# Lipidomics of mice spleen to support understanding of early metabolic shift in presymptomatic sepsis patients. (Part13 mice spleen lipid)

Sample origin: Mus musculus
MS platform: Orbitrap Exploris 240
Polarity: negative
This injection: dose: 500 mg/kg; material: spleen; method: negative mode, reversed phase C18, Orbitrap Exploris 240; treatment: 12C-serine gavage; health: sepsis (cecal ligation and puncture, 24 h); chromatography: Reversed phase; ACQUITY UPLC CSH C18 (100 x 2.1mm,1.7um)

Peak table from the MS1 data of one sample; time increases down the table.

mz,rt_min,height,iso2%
653.086,1.54,1.6e5,-
627.981,1.55,2.4e5,66
449.043,1.56,1.5e5,29
521.082,1.56,1.2e5,-
655.061,1.57,5.3e5,35
673.987,1.57,3.2e5,57
663.958,1.57,2.3e5,96
526.351,1.59,1.4e5,-
684.015,1.59,1.3e5,39
502.137,1.60,2.2e5,58
504.309,1.60,1.5e5,-
257.819,1.65,1.8e5,-
219.175,1.66,3.7e5,-
552.367,1.67,3.1e5,-
478.134,1.67,1.3e5,70
683.057,1.69,6.5e5,35
567.088,1.69,3.7e5,30
691.953,1.69,3.2e5,95
701.982,1.69,2.2e5,65
462.299,1.70,9.7e5,4
209.834,1.71,1.4e5,-
205.840,1.72,3.7e5,-
637.053,1.72,1.7e5,-
204.974,1.72,1.5e5,-
533.041,1.73,1.4e5,18
644.393,1.73,1.4e5,-
219.845,1.74,7.0e5,-
502.027,1.81,9.7e5,19
481.969,1.81,9.3e5,78
445.078,1.81,5.1e5,13
541.980,1.81,2.9e5,55
367.185,1.81,2.3e5,-
440.027,1.81,2.2e5,21
506.050,1.81,1.9e5,53
516.079,1.81,1.7e5,-
485.963,1.81,1.7e5,-
552.009,1.81,1.7e5,27
523.056,1.81,1.5e5,23
517.080,1.81,1.5e5,-
440.119,1.81,1.4e5,-
207.837,1.82,3.9e5,-
563.069,1.82,3.1e5,28
581.994,1.82,2.9e5,55
606.038,1.82,2.3e5,-
255.822,1.82,1.7e5,-
203.087,1.82,1.7e5,-
229.874,1.82,1.6e5,-
607.077,1.83,5.0e5,35
626.002,1.83,4.6e5,66
636.031,1.83,2.1e5,35
217.866,1.83,2.0e5,-
447.063,1.83,1.8e5,25
229.921,1.83,1.6e5,-
655.060,1.83,1.5e5,30
215.868,1.85,3.0e5,-
637.052,1.89,3.1e5,-
655.977,1.89,2.8e5,79
666.005,1.89,1.3e5,-
221.842,1.91,4.4e5,-
636.349,1.92,2.0e5,-
698.319,1.92,1.6e5,-
261.892,1.92,1.5e5,-
341.049,1.93,3.1e5,-
577.085,1.96,6.9e5,32
596.009,1.96,6.0e5,52
587.978,1.96,2.7e5,-
585.981,1.96,2.4e5,-
638.053,1.96,1.8e5,-
606.038,1.97,2.4e5,-
645.948,1.97,1.3e5,-
367.185,1.99,2.5e5,-
724.007,1.99,2.1e5,-
594.377,1.99,1.9e5,-
695.032,1.99,1.7e5,-
508.877,1.99,1.5e5,-
695.976,2.00,7.8e5,-
695.109,2.00,5.3e5,50
371.065,2.00,4.8e5,-
658.004,2.00,4.7e5,-
719.092,2.00,4.1e5,29
738.015,2.00,2.1e5,-
740.014,2.00,1.3e5,-
561.131,2.01,8.7e5,31
203.087,2.01,7.6e5,-
683.005,2.01,6.6e5,72
730.039,2.01,5.2e5,46
1123.192,2.01,4.6e5,-
664.061,2.01,4.0e5,-
748.045,2.01,3.6e5,43
1122.192,2.01,3.2e5,-
299.026,2.01,3.2e5,-
203.074,2.01,2.7e5,-
625.031,2.01,2.2e5,-
694.110,2.01,2.0e5,-
1183.170,2.01,1.9e5,79
201.071,2.01,1.7e5,-
762.057,2.01,1.6e5,-
697.047,2.01,1.5e5,-
627.104,2.01,1.5e5,-
255.770,2.01,1.3e5,-
701.086,2.02,8.3e5,35
607.137,2.02,8.0e5,34
623.109,2.02,5.3e5,106
693.035,2.02,4.2e5,-
678.062,2.02,4.1e5,-
667.116,2.02,3.6e5,43
618.057,2.02,3.4e5,-
615.119,2.02,2.6e5,-
704.007,2.02,2.5e5,73
606.140,2.02,2.4e5,-
635.059,2.02,2.3e5,-
285.065,2.02,2.1e5,-
714.034,2.02,1.8e5,-
1158.172,2.02,1.5e5,-
720.010,2.03,9.8e5,67
668.032,2.03,6.3e5,-
548.297,2.03,3.4e5,-
665.063,2.03,3.2e5,-
560.134,2.03,1.6e5,-
665.155,2.03,1.6e5,-
952.262,2.04,3.9e5,74
933.337,2.04,3.8e5,63
693.134,2.04,3.3e5,-
610.267,2.04,2.8e5,-
963.291,2.04,2.7e5,-
649.088,2.04,1.7e5,-
889.369,2.05,5.8e5,40
488.074,2.05,4.0e5,-
490.072,2.05,3.6e5,-
962.290,2.05,2.2e5,-
429.266,2.05,1.8e5,-
1036.237,2.05,1.4e5,-
523.062,2.06,7.6e5,24
445.239,2.06,4.6e5,-
474.192,2.06,3.8e5,-
743.133,2.06,1.4e5,-
464.163,2.07,7.0e5,-
712.029,2.07,2.1e5,-
727.105,2.07,1.9e5,-
417.244,2.07,1.8e5,-
702.000,2.09,2.0e5,-
684.079,2.09,1.3e5,-
341.049,2.11,2.5e5,-
232.764,2.11,1.6e5,-
585.981,2.11,1.4e5,-
210.950,2.12,6.7e5,-
219.845,2.12,6.0e5,-
256.955,2.12,5.6e5,-
221.842,2.12,4.1e5,-
577.084,2.12,3.6e5,29
205.840,2.12,3.5e5,-
207.837,2.12,3.5e5,-
215.868,2.12,2.7e5,-
596.010,2.12,2.6e5,52
229.874,2.12,1.3e5,-
255.822,2.12,1.2e5,-
299.002,2.13,2.3e5,-
217.866,2.13,1.6e5,-
257.819,2.13,1.5e5,-
502.137,2.13,1.3e5,58
494.105,2.14,7.5e5,10
458.128,2.14,4.4e5,-
221.025,2.14,3.2e5,-
513.118,2.14,2.1e5,-
239.949,2.14,1.6e5,-
517.241,2.14,1.5e5,-
225.897,2.14,1.5e5,-
515.114,2.14,1.5e5,-
671.099,2.15,4.9e5,47
523.061,2.15,3.5e5,-
466.160,2.15,2.6e5,-
452.139,2.15,2.0e5,-
371.066,2.16,7.7e5,19
595.101,2.16,7.0e5,38
417.244,2.16,6.2e5,-
249.978,2.16,2.7e5,-
429.266,2.16,2.6e5,-
513.226,2.16,1.9e5,-
734.107,2.16,1.7e5,-
575.196,2.16,1.5e5,-
421.226,2.17,9.3e5,-
339.200,2.17,7.4e5,-
297.153,2.17,6.8e5,4
507.121,2.17,6.5e5,-
474.192,2.17,6.5e5,4
752.510,2.17,6.4e5,10
735.520,2.17,4.9e5,-
265.148,2.17,4.7e5,-
277.184,2.17,4.2e5,-
429.195,2.17,3.8e5,-
365.246,2.17,3.5e5,-
683.504,2.17,3.3e5,-
495.221,2.17,3.0e5,-
542.179,2.17,2.4e5,-
293.179,2.17,2.3e5,-
305.216,2.17,2.0e5,-
751.513,2.17,1.4e5,-
997.809,2.17,1.4e5,-
378.918,2.17,1.4e5,-
367.243,2.17,1.3e5,-
